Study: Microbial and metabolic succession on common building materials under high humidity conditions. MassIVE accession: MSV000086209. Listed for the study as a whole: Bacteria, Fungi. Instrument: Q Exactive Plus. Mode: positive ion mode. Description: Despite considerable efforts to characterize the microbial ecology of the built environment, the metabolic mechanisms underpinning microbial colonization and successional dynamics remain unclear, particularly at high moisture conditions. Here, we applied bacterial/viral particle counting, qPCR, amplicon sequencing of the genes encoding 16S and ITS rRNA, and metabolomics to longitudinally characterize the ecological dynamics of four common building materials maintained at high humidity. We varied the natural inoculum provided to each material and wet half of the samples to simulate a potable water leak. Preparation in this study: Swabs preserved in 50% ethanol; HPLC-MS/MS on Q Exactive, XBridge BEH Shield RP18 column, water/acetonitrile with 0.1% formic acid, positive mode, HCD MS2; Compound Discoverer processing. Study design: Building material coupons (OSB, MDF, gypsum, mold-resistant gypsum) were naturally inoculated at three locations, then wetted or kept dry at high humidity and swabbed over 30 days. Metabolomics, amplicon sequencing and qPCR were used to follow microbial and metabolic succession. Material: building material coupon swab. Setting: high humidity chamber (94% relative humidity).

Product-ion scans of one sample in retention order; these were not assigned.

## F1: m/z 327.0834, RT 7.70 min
strong (>30%): 98.9842 237.9987 278.0298
medium (5-30%): 225.9997 240.0578 241.0643 242.0548 253.0102 277.0380 279.0338 309.0717 327.0792
weak (<5%): 86.0968 137.0597 202.0419 243.0596 255.0243 296.0429

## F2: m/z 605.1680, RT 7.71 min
strong (>30%): 122.0599 285.0777 303.0886
medium (5-30%): 140.0702 147.0435 164.0264 223.0593 230.0605 250.1094 257.0835 304.0923
weak (<5%): 70.0657 84.0812 217.0517 234.0756 270.0549 272.0472 286.0812

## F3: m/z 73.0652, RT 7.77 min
strong (>30%): 73.0654
medium (5-30%): 53.4128 55.0547 56.0501 61.1960 69.4391 73.0690

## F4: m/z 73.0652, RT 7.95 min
strong (>30%): 73.0652
medium (5-30%): 55.0549 57.7759 61.3949

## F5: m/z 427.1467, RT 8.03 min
strong (>30%): 153.0632 183.0410 267.0943 270.1092 313.1138
medium (5-30%): 154.0471 180.0269 192.0777 271.1146 295.1039 296.0896 427.1482
weak (<5%): 207.0641 242.1025 252.0626 260.1129 270.1362 381.0959

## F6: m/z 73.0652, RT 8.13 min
strong (>30%): 73.0653
medium (5-30%): 50.8730 56.0501 62.8535

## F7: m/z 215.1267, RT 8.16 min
strong (>30%): 81.0703 95.0857 109.1014 119.0853 123.1167 127.1116 133.1010 151.1113 157.1225 167.0196 169.1223 179.1071 197.1165 215.1249
medium (5-30%): 67.0548 69.0703 71.0497 107.0856

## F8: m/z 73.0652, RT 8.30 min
strong (>30%): 73.0653
medium (5-30%): 55.0549 56.0503 63.3618 69.8688

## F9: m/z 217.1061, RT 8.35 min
strong (>30%): 69.0704 111.0440 111.1168 155.0698 173.0805 183.0308 217.1049
medium (5-30%): 55.0550 83.0494 85.0651 89.0600 95.0858 101.0597 107.0856 171.1170 199.0956 199.1116 201.0545

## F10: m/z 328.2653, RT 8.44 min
strong (>30%): 75.0265 93.0368 98.9843
medium (5-30%): 117.0731 119.0856 227.0795 228.0644 304.2289
weak (<5%): 76.0261 95.0858 114.0908 183.0657 245.0920 265.0710 276.7809 282.7807 286.2188 311.0749

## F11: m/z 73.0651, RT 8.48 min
strong (>30%): 73.0653
medium (5-30%): 56.3433 58.2967 59.6649 60.8462

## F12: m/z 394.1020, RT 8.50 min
strong (>30%): 341.0535
medium (5-30%): 313.0588 323.0436 342.0581 359.0645
weak (<5%): 269.0697 297.0647 299.0442 324.0504 360.0682 377.0743
